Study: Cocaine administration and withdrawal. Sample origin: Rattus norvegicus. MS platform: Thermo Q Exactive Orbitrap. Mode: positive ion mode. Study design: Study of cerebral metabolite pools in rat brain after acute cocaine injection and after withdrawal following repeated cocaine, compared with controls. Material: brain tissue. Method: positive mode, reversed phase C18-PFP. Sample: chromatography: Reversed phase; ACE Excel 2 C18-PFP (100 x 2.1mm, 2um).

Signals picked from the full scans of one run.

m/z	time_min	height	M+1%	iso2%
383.4	0.71	5.7e4	-	-
399.5	0.71	4.2e4	-	-
177.1	0.71	3.2e4	-	-
247.2	0.72	1.2e5	-	-
179.1	0.72	9.3e4	-	-
386.7	0.72	7.4e4	23	-
529.5	0.72	5.5e4	-	-
386.2	0.72	4.1e4	-	-
538.6	0.72	3.9e4	57	-
123.2	0.72	3.7e4	-	-
246.0	0.72	3.3e4	-	-
393.8	0.72	2.7e4	-	-
173.1	0.72	8.1e4	-	-
262.1	0.72	7.3e4	-	-
515.0	0.72	6.3e4	40	15
282.1	0.72	5.5e4	-	-
455.0	0.72	4.8e4	-	-
602.9	0.72	3.7e4	-	-
489.8	0.72	3.6e4	-	-
774.4	0.72	3.5e4	-	-
507.7	0.72	3.3e4	-	-
563.2	0.72	3.2e4	-	-
344.1	0.72	2.7e4	-	-
131.1	0.73	8.1e4	-	-
666.8	0.73	7.2e4	28	-
402.9	0.73	6.5e4	-	-
494.7	0.73	5.7e4	-	-
440.3	0.73	5.2e4	-	-
661.5	0.73	5.0e4	56	-
796.8	0.73	4.8e4	-	-
266.2	0.73	3.7e4	-	-
356.4	0.73	2.9e4	-	-
501.5	0.73	2.9e4	-	-
546.8	0.73	2.8e4	37	-
643.7	0.73	8.9e4	28	-
374.2	0.73	8.1e4	-	-
698.2	0.73	5.2e4	-	-
137.2	0.73	3.0e4	-	-
446.0	0.74	8.2e4	36	-
698.9	0.74	6.7e4	-	-
715.7	0.74	6.2e4	56	-
342.4	0.74	5.7e4	-	-
563.8	0.74	4.0e4	-	-
283.8	0.74	3.0e4	-	-
207.0	0.75	1.1e5	-	-
134.1	0.75	7.7e4	-	-
219.1	0.75	7.4e4	-	-
503.9	0.75	6.2e4	-	-
157.2	0.75	4.6e4	-	-
442.9	0.75	1.1e5	42	10
580.7	0.75	1.1e5	50	-
336.3	0.75	8.9e4	-	-
417.1	0.75	4.7e4	-	-
472.2	0.75	4.2e4	-	-
410.2	0.75	3.4e4	-	-
846.5	0.75	3.3e4	-	-
382.8	0.76	1.0e5	-	-
477.3	0.76	9.2e4	30	14
276.2	0.76	4.8e4	-	-
676.7	0.76	2.7e4	-	-
126.0	0.77	1.3e5	-	-
237.2	0.77	4.7e4	-	-
619.9	0.77	4.3e4	34	-
580.1	0.77	4.0e4	-	-
863.4	0.77	3.8e4	-	-
373.2	0.77	2.9e4	-	-
691.7	0.77	2.6e4	-	-
742.7	0.77	3.9e4	-	-
725.8	0.77	3.1e4	27	-
244.2	0.77	3.1e4	-	-
229.1	0.77	2.7e4	-	-
384.0	0.78	5.7e4	-	-
476.8	0.78	2.6e4	-	-
238.1	0.79	1.1e5	-	-
220.2	0.79	4.1e4	-	-
385.1	0.79	2.6e4	-	-
235.2	0.79	1.2e5	-	-
266.1	0.79	1.0e5	-	-
311.2	0.79	4.9e4	24	-
369.8	0.79	3.0e4	-	-
261.1	0.79	2.7e4	-	-
352.9	0.80	5.6e4	29	24
314.9	0.80	4.2e4	-	-
330.0	0.80	3.3e4	-	-
255.0	0.81	1.1e5	-	-
401.0	0.81	6.8e4	16	-
508.2	0.81	5.7e4	-	-
606.8	0.81	4.4e4	21	10
562.0	0.81	4.0e4	-	-
277.2	0.81	3.8e4	-	-
138.3	0.81	2.9e4	-	-
758.1	0.81	6.6e4	-	-
526.1	0.81	6.6e4	39	-
309.0	0.81	6.2e4	-	-
155.2	0.81	3.3e4	-	-
221.4	0.81	2.7e4	-	-
775.5	0.82	1.1e5	43	21
428.7	0.82	7.6e4	22	12
248.2	0.82	7.0e4	-	-
811.9	0.82	3.0e4	32	-
325.0	0.83	6.7e4	-	-
348.9	0.83	4.3e4	-	-
678.3	0.83	3.5e4	-	-
565.0	0.83	3.3e4	-	-
504.0	0.83	6.9e4	-	-
171.2	0.83	6.3e4	-	-
486.1	0.83	5.1e4	-	-
990.7	0.83	4.9e4	-	-
276.2	0.83	4.6e4	-	-
365.3	0.83	3.8e4	-	-
262.1	0.83	3.0e4	-	-
577.3	0.83	2.7e4	49	-
809.9	0.84	8.1e4	46	-
384.1	0.84	7.0e4	-	-
602.8	0.84	6.3e4	38	28
672.0	0.84	3.1e4	-	-
360.1	0.85	7.0e4	-	-
322.8	0.85	3.7e4	-	-
269.1	0.85	3.4e4	-	-
189.1	0.86	3.2e4	-	-
123.1	0.87	1.3e5	-	-
212.1	0.87	5.2e4	-	-
242.9	0.87	2.6e4	-	-
196.1	0.88	3.6e4	-	-
391.1	0.88	3.5e4	-	-
130.2	0.90	5.6e4	-	-
764.7	0.90	5.3e4	38	17
351.1	0.90	4.5e4	29	-
293.5	0.90	2.7e4	-	-
648.8	0.90	9.0e4	29	-
129.2	0.90	8.8e4	-	-
693.6	0.90	2.9e4	-	-
689.3	0.90	2.7e4	34	-
720.0	0.91	3.8e4	-	-
267.2	0.92	9.7e4	20	-
249.1	0.92	9.0e4	19	-
143.1	0.92	5.8e4	-	-
212.2	0.93	5.6e4	-	-
214.2	0.94	3.2e4	-	-
180.1	0.95	7.0e4	-	-
416.8	0.95	6.0e4	28	-
257.1	0.95	7.2e4	24	-
348.2	0.95	4.7e4	22	-
256.2	0.95	4.4e4	-	-
720.1	0.96	4.4e4	25	-
207.2	0.97	7.3e4	23	-
320.2	0.97	3.7e4	36	-
456.0	0.97	3.5e4	20	-
261.9	0.97	8.2e4	-	-
285.9	0.97	2.8e4	-	-
234.2	0.98	9.4e4	-	-
159.2	0.98	3.7e4	-	-
177.3	0.98	3.6e4	-	-
231.1	0.98	2.7e4	-	-
178.0	0.99	1.0e5	-	-
319.0	0.99	4.1e4	-	-
360.2	0.99	3.4e4	-	-
724.8	0.99	2.7e4	21	-
263.1	1.00	2.6e4	-	-
425.0	1.01	5.2e4	20	8
265.1	1.01	3.3e4	-	-
157.2	1.02	5.6e4	-	-
233.1	1.02	4.4e4	-	-
219.1	1.02	8.8e4	-	-
91.2	1.02	6.3e4	-	-
946.0	1.02	5.1e4	42	20
926.8	1.03	4.1e4	-	-
148.1	1.04	9.4e4	-	-
182.0	1.04	8.8e4	-	-
274.2	1.04	3.1e4	-	-
238.2	1.04	2.8e4	-	-
164.1	1.05	1.0e5	-	-
217.2	1.05	8.6e4	-	-
104.2	1.05	7.7e4	-	-
273.8	1.05	4.0e4	-	-
324.0	1.06	7.0e4	-	-
245.1	1.06	6.9e4	-	-
810.8	1.06	9.8e4	34	13
160.2	1.06	4.8e4	-	-
856.1	1.06	4.1e4	43	-
641.8	1.07	5.7e4	-	-
454.2	1.07	4.8e4	21	-
882.1	1.07	3.7e4	-	-
300.3	1.07	3.5e4	-	-
856.4	1.07	3.3e4	53	-
234.9	1.07	3.2e4	-	-
855.5	1.07	2.7e4	-	-
542.1	1.08	4.5e4	28	-
227.5	1.08	4.1e4	-	-
256.1	1.09	1.2e5	17	9
252.3	1.10	1.2e5	18	11
168.1	1.10	9.0e4	-	-
314.0	1.10	5.9e4	23	-
229.9	1.10	5.3e4	-	-
503.2	1.10	4.5e4	-	-
203.2	1.10	1.1e5	-	-
332.2	1.10	8.2e4	20	-
246.2	1.10	6.9e4	-	-
192.2	1.10	3.4e4	-	-
922.3	1.10	3.2e4	-	-
